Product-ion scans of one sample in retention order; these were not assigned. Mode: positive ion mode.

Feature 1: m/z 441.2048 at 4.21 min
(156.9504 20)
(197.0827 27)
(238.9495 35)
(239.2080 19)
(325.1110 23)
(328.2298 20)
(339.2170 16)
(341.1663 20)
(377.8462 18)
(394.2657 15)
(395.2029 14)
(405.2405 23)
(406.2548 24)
(434.0909 16)
(438.2892 14)
(439.0937 15)
(439.2272 14)
(441.2078 100)

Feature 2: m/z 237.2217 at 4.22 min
(105.0337 40)
(110.0697 41)
(121.1014 40)
(135.0802 47)
(143.0809 48)
(150.0098 49)
(153.0872 100)
(156.9628 32)
(163.0780 56)
(219.2168 54)
(235.0937 45)
(235.1383 45)
(237.2205 48)

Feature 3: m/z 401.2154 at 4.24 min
(97.9823 56)
(125.0938 71)
(164.9489 76)
(205.0721 83)
(227.1314 100)
(229.1365 67)
(245.1235 55)
(257.1906 55)
(265.8419 53)
(297.1144 55)
(335.1931 55)
(358.2863 71)
(365.2365 67)
(367.2285 80)
(385.2560 64)
(389.6908 92)
(399.1376 55)
(399.2477 82)

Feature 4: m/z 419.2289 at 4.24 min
(106.0540 39)
(106.8446 30)
(107.0854 32)
(129.0853 27)
(213.1116 34)
(222.0637 34)
(227.1170 34)
(228.1313 32)
(231.1197 92)
(245.1385 100)
(246.1435 74)
(278.1071 27)
(287.1611 30)
(350.8957 34)
(385.2364 35)
(401.2252 30)
(402.2243 55)
(412.2661 44)

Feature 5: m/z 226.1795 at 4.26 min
(96.1117 56)
(125.0914 54)
(126.1376 59)
(130.0644 63)
(131.0805 62)
(157.1198 59)
(158.1518 68)
(167.0361 62)
(167.1390 54)
(171.0979 64)
(174.1008 56)
(182.9852 63)
(187.0928 71)
(189.1259 59)
(197.9916 53)
(202.1072 65)
(224.1408 71)
(226.1763 100)

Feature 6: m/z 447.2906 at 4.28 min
(97.0113 19)
(133.9120 15)
(225.1468 9)
(226.9512 17)
(235.9008 27)
(242.9190 18)
(273.1274 22)
(294.1643 22)
(303.1689 17)
(311.1602 28)
(411.2842 26)
(431.9078 9)
(432.3050 6)
(434.0157 6)
(442.4821 8)
(445.2411 18)
(447.2928 100)

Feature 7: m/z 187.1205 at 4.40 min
(105.0092 44)
(119.0579 35)
(125.0982 27)
(125.9836 19)
(141.1212 10)
(141.1614 31)
(145.1093 30)
(145.9352 28)
(167.0800 44)
(168.0952 28)
(187.1203 100)

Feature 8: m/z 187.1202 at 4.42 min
(91.0657 10)
(99.0629 10)
(112.0455 11)
(118.9450 13)
(125.0938 13)
(128.0990 9)
(129.9914 9)
(141.0669 13)
(141.0882 40)
(144.9224 12)
(145.1141 17)
(146.9854 14)
(164.0402 10)
(165.0078 4)
(185.1104 10)
(187.1210 100)

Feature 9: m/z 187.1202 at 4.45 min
(93.9233 11)
(108.0866 8)
(127.0917 9)
(132.1285 7)
(142.0827 10)
(142.9619 11)
(144.9782 13)
(145.1692 10)
(146.1059 9)
(149.1043 14)
(153.0797 5)
(164.0707 13)
(166.0242 12)
(169.0874 12)
(176.0813 13)
(185.1130 10)
(187.1205 100)

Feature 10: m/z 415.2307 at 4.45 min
(82.0580 15)
(105.0683 14)
(126.0997 20)
(171.1043 15)
(226.9543 13)
(227.1253 13)
(241.1511 15)
(293.2197 12)
(304.9738 15)
(361.0113 17)
(367.1826 21)
(387.2272 17)
(397.2589 17)
(398.2294 16)
(399.2448 14)
(413.1474 13)
(413.2582 38)
(415.2335 100)

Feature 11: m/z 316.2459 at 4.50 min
(102.1270 16)
(103.8498 8)
(107.8757 5)
(119.0861 15)
(140.1181 12)
(177.1499 14)
(225.1500 13)
(246.9185 3)
(257.1786 15)
(270.0445 10)
(273.0980 13)
(281.1823 11)
(287.0161 4)
(298.1307 12)
(302.0993 16)
(307.1291 5)
(314.2647 11)
(316.2458 100)

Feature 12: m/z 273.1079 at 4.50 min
(101.9601 32)
(119.0904 32)
(139.9815 24)
(145.1069 31)
(167.0105 22)
(171.1121 23)
(202.9967 22)
(203.2066 34)
(209.0414 26)
(209.1076 33)
(225.1141 34)
(227.1292 79)
(228.1313 27)
(245.1381 27)
(255.0946 16)
(258.2545 34)
(273.1039 100)

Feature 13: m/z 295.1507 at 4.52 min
(87.9456 38)
(101.9540 31)
(109.1008 33)
(185.1577 26)
(191.1651 33)
(198.0618 41)
(199.1163 24)
(206.9231 29)
(228.9346 21)
(259.1669 24)
(275.2037 35)
(275.2500 35)
(280.2319 33)
(283.8921 27)
(284.7580 30)
(293.1513 31)
(293.1992 25)
(295.1519 100)

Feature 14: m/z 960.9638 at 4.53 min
(119.0861 74)
(181.0466 89)
(221.1304 96)
(250.1786 74)
(295.1587 65)
(328.1359 74)
(337.1599 100)
(440.1743 100)
(456.1382 85)
(507.8192 68)
(545.9926 94)
(619.3311 70)
(632.2861 72)
(786.1671 72)
(801.4475 70)
(824.2980 68)
(835.2195 74)
(914.2664 81)

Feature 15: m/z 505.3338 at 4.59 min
(225.1142 14)
(235.1405 15)
(236.0448 17)
(242.0267 24)
(250.1697 15)
(291.1581 16)
(363.2309 16)
(383.1766 20)
(391.1892 16)
(438.8769 14)
(453.3160 14)
(459.2509 16)
(462.7251 15)
(469.3203 16)
(471.3274 34)
(503.2192 15)
(503.7551 15)
(505.3372 100)

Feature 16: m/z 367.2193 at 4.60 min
(135.0501 26)
(147.1157 40)
(196.1199 42)
(250.1315 26)
(294.2670 5)
(299.1761 38)
(299.2009 38)
(302.8817 35)
(306.1185 18)
(325.0787 45)
(325.8650 26)
(347.2145 35)
(365.1169 51)
(365.1286 29)
(365.1387 40)
(365.1909 100)
(365.2289 42)

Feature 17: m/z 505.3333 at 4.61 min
(83.0618 10)
(127.8717 8)
(132.9904 8)
(141.0812 9)
(181.0898 11)
(250.1807 18)
(279.1506 7)
(281.1494 9)
(293.1724 9)
(373.1952 8)
(376.4358 7)
(376.6791 6)
(376.8529 12)
(417.4880 7)
(435.2615 6)
(464.0838 7)
(503.3046 10)
(505.3361 100)

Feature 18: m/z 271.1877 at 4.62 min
(89.9316 11)
(115.0358 12)
(125.0961 11)
(154.1332 13)
(163.0757 15)
(167.1085 9)
(186.8559 11)
(191.1049 11)
(195.0291 9)
(201.1580 11)
(209.1166 19)
(212.9794 12)
(225.1592 12)
(232.1321 11)
(237.2269 11)
(249.0564 11)
(251.2347 9)
(271.1883 100)

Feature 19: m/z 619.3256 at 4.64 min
(206.9290 25)
(245.0831 32)
(257.1141 23)
(268.1999 23)
(310.9114 29)
(313.1580 23)
(318.1473 25)
(376.2000 25)
(396.2047 26)
(410.1877 25)
(427.3047 23)
(457.2684 43)
(497.1435 26)
(503.5990 28)
(583.7786 24)
(598.0119 32)
(609.2390 25)
(619.3279 100)

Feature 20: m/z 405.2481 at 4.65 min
(107.0855 43)
(114.0070 31)
(139.0512 100)
(155.1280 41)
(206.9020 34)
(223.1299 47)
(242.9131 34)
(259.1418 44)
(287.1477 51)
(313.1897 38)
(317.2321 61)
(344.2208 49)
(362.0940 49)
(365.1758 32)
(385.2991 50)
(390.2570 50)
(403.1758 35)
(403.2389 78)

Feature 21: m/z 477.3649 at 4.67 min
(92.9940 28)
(114.9268 22)
(250.1785 100)
(251.1795 36)
(252.1563 9)
(253.7295 14)
(366.9005 20)
(381.1067 16)
(408.2509 24)
(411.1958 19)
(450.3841 6)
(475.2659 33)

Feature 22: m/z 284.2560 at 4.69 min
(140.0405 41)
(165.1561 34)
(183.1767 35)
(201.1974 29)
(203.1132 42)
(214.9181 24)
(228.0596 37)
(233.1884 35)
(243.2296 14)
(257.2482 27)
(260.7138 24)
(261.1960 16)
(262.1845 10)
(263.1070 32)
(265.2096 20)
(266.2533 100)
(269.1427 12)
(282.1546 26)

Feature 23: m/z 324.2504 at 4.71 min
(95.0824 6)
(120.0786 5)
(147.1158 9)
(155.9322 7)
(198.8189 4)
(235.2566 2)
(245.1548 8)
(265.0021 5)
(277.1620 7)
(302.2967 2)
(306.1783 6)
(322.2036 9)
(324.2514 100)

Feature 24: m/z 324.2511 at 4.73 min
(101.0677 4)
(120.1308 4)
(137.1280 10)
(153.8119 9)
(181.9502 8)
(211.1617 6)
(245.2854 13)
(259.1700 8)
(261.1829 7)
(273.1834 8)
(280.1452 12)
(283.1614 6)
(285.2827 13)
(286.2847 13)
(294.1780 9)
(303.2591 9)
(309.1099 3)
(324.2490 100)

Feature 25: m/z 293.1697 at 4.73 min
(112.0854 36)
(123.0435 53)
(130.0730 56)
(149.1310 55)
(181.9878 48)
(193.1183 36)
(219.1312 44)
(235.1221 36)
(244.0992 63)
(247.0779 53)
(260.1771 40)
(269.1914 57)
(273.2163 46)
(276.1984 34)
(277.1883 37)
(291.1545 36)
(291.1869 97)
(293.1696 100)

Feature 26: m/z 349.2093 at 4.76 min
(121.0401 33)
(127.1119 43)
(193.2055 5)
(241.2438 35)
(253.1908 37)
(287.1981 21)
(303.2072 27)
(308.2672 41)
(314.2646 29)
(315.2710 40)
(328.1864 26)
(329.2148 36)
(332.1762 40)
(332.2733 58)
(346.1508 26)
(347.1960 31)
(347.2551 21)
(349.2090 100)

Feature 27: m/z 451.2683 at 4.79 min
(159.0570 60)
(189.0578 38)
(201.0846 54)
(202.0453 57)
(225.0756 37)
(240.2312 37)
(254.9169 50)
(280.2357 38)
(315.1548 100)
(365.2841 49)
(366.1731 41)
(383.2510 51)
(404.7442 61)
(409.2170 44)
(414.2612 37)
(449.2145 60)
(449.2744 52)
(451.2678 41)

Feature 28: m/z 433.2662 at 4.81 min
(139.0484 43)
(226.9549 34)
(242.7985 27)
(245.1394 40)
(255.1553 26)
(307.2621 27)
(336.0321 31)
(352.8001 37)
(362.2722 39)
(365.2746 100)
(366.2852 27)
(386.2219 22)
(409.1970 25)
(414.2572 31)
(418.2691 22)
(431.2058 22)
(431.2720 28)
(433.2670 38)

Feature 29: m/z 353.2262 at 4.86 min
(110.0708 25)
(135.0663 33)
(147.9840 29)
(156.0765 21)
(181.0361 23)
(190.1348 27)
(190.9810 25)
(193.9908 33)
(232.1411 28)
(279.1970 24)
(306.2545 29)
(311.1958 21)
(319.2418 33)
(331.1572 37)
(333.2104 21)
(351.1740 55)
(351.2119 42)
(353.2293 100)

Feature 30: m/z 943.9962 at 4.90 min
(190.1128 32)
(203.1870 25)
(259.1543 27)
(303.1521 24)
(431.1891 22)
(464.2251 25)
(486.1947 22)
(635.4435 22)
(649.4930 28)
(689.8474 25)
(803.0944 24)
(817.3935 23)
(837.1254 23)
(855.6774 24)
(865.2637 24)
(868.4867 26)
(869.6308 30)
(943.9998 100)

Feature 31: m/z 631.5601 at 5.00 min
(171.1331 59)
(172.1370 54)
(227.1945 74)
(285.1648 61)
(317.2873 60)
(319.1884 86)
(338.2648 100)
(383.2548 64)
(465.2677 56)
(545.3004 57)
(556.6761 64)
(581.3528 59)
(611.6044 67)
(620.3574 89)
(627.8402 61)
(628.3093 66)
(629.2576 69)
(629.3093 67)

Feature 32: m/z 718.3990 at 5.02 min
(205.0578 21)
(231.2834 22)
(275.0452 22)
(289.2998 21)
(299.1935 30)
(303.1760 25)
(375.2043 23)
(405.2963 24)
(466.2937 21)
(514.2936 28)
(525.1877 21)
(579.1755 26)
(675.9236 24)
(700.7309 22)
(701.0365 21)
(707.9303 21)
(714.8951 21)
(718.4011 100)

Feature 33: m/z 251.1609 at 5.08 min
(122.0671 11)
(190.1649 12)
(193.0770 13)
(214.1863 7)
(231.0173 9)
(249.1095 10)
(251.1613 100)

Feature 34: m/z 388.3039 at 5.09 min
(173.1333 21)
(187.1523 17)
(191.1790 28)
(232.2532 4)
(235.1101 11)
(249.0561 12)
(277.1719 21)
(289.1038 19)
(298.8805 13)
(309.0752 25)
(311.2062 13)
(324.2216 32)
(348.9895 24)
(369.2722 17)
(370.2938 30)
(386.3295 27)
(386.3663 21)
(388.3051 100)

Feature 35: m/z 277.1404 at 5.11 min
(91.9205 7)
(95.1329 8)
(125.0589 10)
(172.1031 10)
(178.1263 10)
(209.1049 6)
(249.0123 14)
(258.1684 9)
(264.2285 4)
(273.1279 5)
(277.1396 100)

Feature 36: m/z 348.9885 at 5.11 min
(140.0358 16)
(161.0764 12)
(201.2228 16)
(235.2475 13)
(251.1084 15)
(272.9821 43)
(275.9904 14)
(282.0710 16)
(291.0258 16)
(305.2383 14)
(309.2608 12)
(312.1516 19)
(315.2713 12)
(326.7605 17)
(332.2664 12)
(344.2283 17)
(347.2266 19)
(348.9917 100)

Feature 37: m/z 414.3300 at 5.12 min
(113.0591 90)
(149.1409 80)
(155.1504 88)
(173.1098 51)
(178.9800 57)
(233.1550 84)
(256.0780 55)
(264.1702 75)
(277.1290 49)
(306.1431 86)
(326.1635 45)
(348.9861 92)
(353.2337 49)
(374.6729 100)
(397.3108 71)
(397.3426 65)
(412.2866 49)
(412.8161 86)

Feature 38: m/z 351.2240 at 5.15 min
(151.0722 8)
(183.0986 9)
(217.0300 10)
(235.0766 10)
(245.1642 10)
(251.1273 9)
(274.9830 9)
(278.1239 10)
(278.1870 8)
(292.2257 11)
(295.1487 10)
(308.1270 15)
(331.2934 9)
(332.2991 9)
(340.8174 10)
(348.9916 21)
(349.2300 10)
(351.2256 100)

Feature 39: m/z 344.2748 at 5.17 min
(163.0959 25)
(217.0886 29)
(240.2379 25)
(243.8975 20)
(257.1525 20)
(260.1774 24)
(268.1283 24)
(285.1917 26)
(285.2219 19)
(287.1647 27)
(296.7511 24)
(300.1999 20)
(306.3625 16)
(327.0016 25)
(328.3202 22)
(329.0129 20)
(342.3365 26)
(344.2759 100)

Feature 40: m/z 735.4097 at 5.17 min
(110.0656 15)
(159.0846 15)
(214.1136 11)
(273.2233 10)
(296.8883 12)
(314.1556 10)
(321.1971 12)
(408.1708 11)
(547.2635 10)
(576.3250 12)
(578.0129 12)
(588.5637 19)
(591.2844 12)
(607.2120 14)
(699.7943 10)
(731.4233 11)
(733.4918 10)
(735.4120 100)

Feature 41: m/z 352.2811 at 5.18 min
(120.0851 38)
(130.0526 52)
(181.0494 51)
(233.1215 54)
(237.1408 52)
(238.7926 41)
(247.1626 40)
(250.8465 35)
(264.9016 51)
(272.9600 44)
(274.9806 58)
(305.1721 37)
(313.3058 63)
(315.2146 35)
(327.1165 100)
(349.9861 49)
(350.2514 51)
(350.3132 40)

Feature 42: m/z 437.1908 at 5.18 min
(112.0939 10)
(128.0269 8)
(237.0703 10)
(298.8770 11)
(311.1430 10)
(313.1896 10)
(326.2715 13)
(327.2569 12)
(367.1713 7)
(382.3239 14)
(393.8824 11)
(401.2039 17)
(401.7104 12)
(413.9651 10)
(417.1785 10)
(435.2381 12)
(435.2735 8)
(437.1911 100)

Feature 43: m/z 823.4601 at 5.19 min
(226.9514 10)
(337.9279 13)
(355.1176 12)
(357.2172 12)
(437.2023 10)
(448.2537 10)
(453.2016 11)
(490.2050 10)
(538.3463 16)
(586.1468 11)
(632.4615 11)
(692.8665 11)
(719.9225 11)
(738.7670 10)
(802.5018 12)
(813.9540 10)
(820.6910 16)
(823.4615 100)

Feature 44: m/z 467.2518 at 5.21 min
(205.0780 9)
(224.0376 8)
(261.1222 12)
(267.1157 10)
(270.1364 7)
(323.1870 8)
(331.1609 10)
(338.1990 10)
(375.2164 7)
(446.0109 7)
(446.2042 7)
(446.3388 7)
(450.8662 9)
(451.2508 13)
(457.7682 12)
(464.7356 7)
(465.2983 10)
(467.2564 100)

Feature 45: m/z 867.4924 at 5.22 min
(239.9907 15)
(285.0640 15)
(306.1257 19)
(327.1672 23)
(435.1783 17)
(469.1956 19)
(478.2318 17)
(486.3221 16)
(487.0773 19)
(643.3954 17)
(665.2251 20)
(705.9998 16)
(814.9260 22)
(849.4536 15)
(862.9412 26)
(863.4500 30)
(865.4747 20)
(867.4865 100)

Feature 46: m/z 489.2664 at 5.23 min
(164.0762 18)
(226.9428 9)
(247.1285 14)
(267.1875 14)
(267.9428 12)
(275.1614 14)
(277.8786 14)
(278.1706 14)
(299.2044 15)
(306.1538 9)
(356.8868 13)
(425.1234 14)
(451.3104 12)
(453.3167 13)
(454.2622 12)
(486.2829 13)
(487.2885 20)
(489.2680 100)

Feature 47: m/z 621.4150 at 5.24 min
(218.0811 11)
(258.0312 12)
(274.1718 10)
(277.1028 13)
(305.1309 13)
(331.2010 13)
(351.0715 14)
(417.0613 11)
(425.2383 12)
(503.2914 11)
(572.5857 13)
(582.7363 13)
(604.4055 13)
(610.3111 13)
(618.3124 19)
(619.2778 11)
(619.3501 11)
(621.4210 100)

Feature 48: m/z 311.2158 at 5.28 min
(123.0797 28)
(133.0982 21)
(141.0929 23)
(143.0334 21)
(149.1045 26)
(157.1051 25)
(251.2125 18)
(253.2418 16)
(264.2479 21)
(269.0579 22)
(284.0903 24)
(295.2269 16)
(295.2821 18)
(309.1233 35)
(309.1640 30)
(309.1995 31)
(309.2398 17)
(311.2176 100)

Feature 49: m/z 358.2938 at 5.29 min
(115.0869 5)
(118.0544 6)
(140.8872 5)
(144.1016 5)
(175.1081 8)
(226.2563 6)
(241.2098 5)
(268.9205 5)
(295.2886 5)
(298.1066 5)
(299.2285 11)
(300.2246 10)
(301.0416 5)
(340.2771 6)
(341.1955 5)
(356.2960 5)
(356.7846 5)
(358.2946 100)

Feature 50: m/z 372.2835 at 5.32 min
(115.0857 33)
(159.0706 69)
(160.0750 40)
(192.9359 23)
(228.1283 31)
(249.1471 24)
(251.2343 30)
(254.9198 23)
(263.1714 33)
(285.1813 31)
(327.1093 37)
(329.2221 35)
(333.1411 29)
(333.2900 33)
(337.2513 30)
(355.2575 100)
(356.2552 63)
(370.2400 28)

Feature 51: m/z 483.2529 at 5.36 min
(115.0785 19)
(119.0862 21)
(125.0961 26)
(140.0523 20)
(229.1367 17)
(261.1929 21)
(277.1755 25)
(291.2603 33)
(316.2015 18)
(360.8795 21)
(369.1536 23)
(419.1447 28)
(447.2601 21)
(449.2659 21)
(455.2678 16)
(481.2528 25)
(481.4100 25)
(483.2537 100)

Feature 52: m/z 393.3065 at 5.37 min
(110.0694 4)
(156.0765 5)
(201.9774 4)
(228.2278 4)
(268.2585 5)
(278.1339 5)
(290.2458 4)
(291.2358 6)
(301.2043 5)
(327.0161 5)
(333.9520 4)
(335.2987 10)
(349.8902 5)
(377.2935 6)
(390.4420 5)
(391.2447 5)
(391.2920 5)
(393.3067 100)

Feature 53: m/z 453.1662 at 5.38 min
(135.1219 12)
(196.0142 9)
(227.1616 13)
(239.1602 18)
(255.0123 11)
(290.1235 9)
(292.8181 13)
(314.6957 9)
(316.8885 10)
(318.2256 17)
(340.1652 9)
(346.1920 10)
(380.2722 9)
(393.3001 21)
(409.2734 11)
(413.3340 9)
(450.2241 14)
(453.1680 100)

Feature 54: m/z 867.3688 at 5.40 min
(226.9066 3)
(260.9838 4)
(280.7655 4)
(302.2136 4)
(312.8516 3)
(393.3090 3)
(404.4717 4)
(431.3006 4)
(453.1666 100)
(454.1682 27)
(455.1686 14)
(455.2222 5)
(455.2676 4)
(732.3600 3)
(735.8544 3)
(771.3882 4)
(818.8279 4)
(820.0414 3)

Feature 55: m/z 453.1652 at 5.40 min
(194.1654 7)
(241.1482 5)
(295.1418 5)
(302.1859 8)
(317.1789 6)
(319.2132 8)
(321.1470 5)
(394.2935 6)
(397.8465 7)
(408.3436 5)
(437.2982 7)
(438.2852 6)
(450.1647 5)
(450.2745 12)
(451.2168 5)
(451.2827 8)
(451.3859 5)
(453.1662 100)

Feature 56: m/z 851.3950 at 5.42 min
(111.0344 5)
(257.2896 6)
(264.1927 6)
(288.1063 4)
(290.2419 5)
(343.2538 5)
(393.0573 5)
(416.2400 6)
(421.1065 5)
(433.2205 4)
(437.1024 6)
(437.1951 100)
(438.1989 39)
(439.1970 14)
(439.9825 5)
(781.3533 7)
(804.0361 5)
(828.1027 6)

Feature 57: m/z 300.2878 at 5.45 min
(98.1182 14)
(107.0154 18)
(123.0873 12)
(135.1125 21)
(177.1235 15)
(178.9266 15)
(183.1173 23)
(230.9810 20)
(239.1679 18)
(247.2439 22)
(250.0716 11)
(257.2456 38)
(258.2418 13)
(264.2768 17)
(268.2682 18)
(282.2753 100)
(283.2826 16)

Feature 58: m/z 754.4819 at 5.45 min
(244.0279 22)
(328.1432 34)
(344.1911 28)
(402.8001 24)
(408.1906 24)
(427.0906 22)
(435.1696 31)
(437.1918 100)
(438.1937 44)
(464.1519 30)
(475.5058 31)
(525.2884 35)
(645.9974 23)
(689.2197 21)
(704.1494 28)
(751.9556 29)
(752.3966 26)
(752.4329 28)

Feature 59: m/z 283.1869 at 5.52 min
(149.0924 21)
(151.1530 26)
(155.0439 24)
(165.1665 25)
(173.0941 20)
(213.1857 22)
(217.0741 24)
(223.2044 22)
(229.1940 28)
(241.0680 23)
(247.1754 23)
(249.2229 21)
(259.1096 22)
(266.2545 28)
(267.2339 28)
(279.8727 43)
(281.2195 26)
(283.1895 100)

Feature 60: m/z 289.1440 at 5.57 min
(243.1740 60)
(251.2032 75)
(253.2673 100)
(266.9110 54)
(287.2021 50)
(287.3303 87)

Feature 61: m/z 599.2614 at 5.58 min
(117.0706 9)
(142.9406 26)
(144.9369 6)
(173.8570 6)
(286.9962 8)
(291.1279 7)
(311.1242 38)
(337.1104 8)
(369.3756 11)
(456.1389 7)
(470.5677 8)
(545.6819 7)
(552.7576 7)
(560.3359 6)
(562.2975 7)
(597.2534 10)
(597.3848 15)
(599.2629 100)

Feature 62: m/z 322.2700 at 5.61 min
(119.0906 5)
(137.1236 25)
(173.1518 6)
(196.2233 15)
(227.9633 16)
(234.7321 22)
(263.2460 11)
(302.1824 17)
(322.2672 100)

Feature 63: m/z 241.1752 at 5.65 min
(107.0875 8)
(111.0512 6)
(113.0569 7)
(123.0785 5)
(123.1174 15)
(126.8742 6)
(140.8306 8)
(147.1157 6)
(161.1294 6)
(181.1538 5)
(181.1940 8)
(182.1759 7)
(201.1945 8)
(207.1687 7)
(223.9362 6)
(228.2666 6)
(239.0910 6)
(241.1778 100)

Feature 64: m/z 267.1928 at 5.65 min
(77.9672 23)
(107.0113 25)
(107.0875 18)
(158.1895 15)
(202.0451 10)
(209.1965 21)
(223.2011 23)
(227.2004 13)
(230.1982 23)
(235.8369 23)
(247.1281 12)
(247.2189 15)
(251.2029 17)
(264.9762 18)
(265.0993 19)
(265.1476 25)
(265.1772 51)
(267.1926 100)

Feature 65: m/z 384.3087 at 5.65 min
(91.0523 24)
(120.0131 27)
(136.9231 22)
(143.0833 28)
(153.1241 28)
(158.0919 24)
(195.0483 23)
(273.1869 33)
(305.1108 22)
(323.1188 24)
(341.1400 28)
(343.1278 23)
(351.2276 28)
(364.1874 24)
(381.1223 24)
(382.2632 35)
(382.3083 33)
(384.3092 100)

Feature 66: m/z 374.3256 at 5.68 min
(123.1161 8)
(181.0870 8)
(182.0955 6)
(193.1297 10)
(240.9412 7)
(249.1411 5)
(254.7548 7)
(255.2358 17)
(261.1543 6)
(294.9026 8)
(311.7649 7)
(313.2288 10)
(314.2364 6)
(339.6683 11)
(356.2777 7)
(358.2753 8)
(365.3813 6)
(372.3106 100)

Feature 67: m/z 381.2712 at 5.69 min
(91.0562 31)
(140.0499 45)
(176.9594 41)
(180.0413 27)
(221.0774 43)
(311.1272 98)
(312.1228 55)
(313.1224 29)
(313.1898 22)
(327.2356 38)
(329.0996 25)
(330.0065 41)
(343.1325 31)
(344.1434 39)
(348.2762 38)
(374.6614 18)
(379.1163 40)
(379.2474 100)

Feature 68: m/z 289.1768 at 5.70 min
(85.9193 8)
(139.0694 9)
(145.0542 10)
(206.9491 2)
(220.9353 12)
(227.2065 15)
(256.0461 13)
(287.1916 8)
(287.2220 12)
(289.1797 100)

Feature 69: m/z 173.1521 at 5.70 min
(103.0725 27)
(144.0803 26)
(158.1245 36)
(159.0795 40)
(173.1533 100)

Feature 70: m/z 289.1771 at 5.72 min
(79.0606 8)
(163.1518 10)
(169.1445 1)
(179.0704 7)
(220.9325 8)
(239.1618 9)
(240.8083 11)
(240.9072 8)
(241.8069 9)
(250.1945 7)
(265.0929 6)
(269.2145 6)
(282.9240 10)
(286.3103 8)
(287.2084 2)
(287.2860 5)
(287.3096 6)
(289.1773 100)

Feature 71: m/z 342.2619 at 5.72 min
(106.0510 79)
(119.0774 56)
(120.0306 65)
(120.0459 100)
(135.1079 49)
(135.1288 52)
(163.1518 73)
(195.1373 57)
(219.2198 63)
(237.2219 54)
(275.1775 86)
(299.1800 56)
(301.0625 52)
(303.1312 57)
(308.2954 95)
(322.1938 73)
(323.3335 90)
(340.2002 51)

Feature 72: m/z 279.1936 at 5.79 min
(79.9284 16)
(125.1361 21)
(133.0959 15)
(147.1134 13)
(153.8565 18)
(183.9074 14)
(193.0882 19)
(193.1158 17)
(219.1708 48)
(219.2022 20)
(221.1217 17)
(235.1620 17)
(239.0850 14)
(245.2296 13)
(263.1909 17)
(277.1419 15)
(277.1766 29)
(279.1925 100)

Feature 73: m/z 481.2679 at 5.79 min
(137.1258 16)
(162.9409 12)
(199.1671 29)
(265.1642 12)
(298.9322 13)
(343.1766 11)
(366.1159 12)
(371.2290 13)
(395.2585 13)
(419.2016 12)
(431.2346 12)
(445.3049 15)
(447.2768 15)
(447.7737 13)
(464.3666 14)
(478.2751 17)
(479.2942 12)
(481.2745 100)

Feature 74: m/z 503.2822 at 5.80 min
(149.1044 18)
(199.1686 49)
(205.1264 19)
(217.1502 22)
(224.8367 18)
(226.9546 25)
(250.1820 18)
(269.2701 21)
(291.1990 20)
(304.2342 21)
(359.6743 23)
(389.2512 21)
(437.2398 23)
(471.2887 20)
(486.3220 20)
(492.7953 29)
(501.2845 49)
(503.2836 100)

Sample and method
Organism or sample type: Homo sapiens
Acquired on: maXis
Study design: Skin swab samples were collected from 17 facial spots of one volunteer every day for 10 days to map the skin surface chemistry over time. Beauty products used by the subject were also analysed to relate skin molecules to product exposure.
Preparation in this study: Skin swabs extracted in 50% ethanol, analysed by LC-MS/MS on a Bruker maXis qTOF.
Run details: material: facial skin swab; time: day 10
Study: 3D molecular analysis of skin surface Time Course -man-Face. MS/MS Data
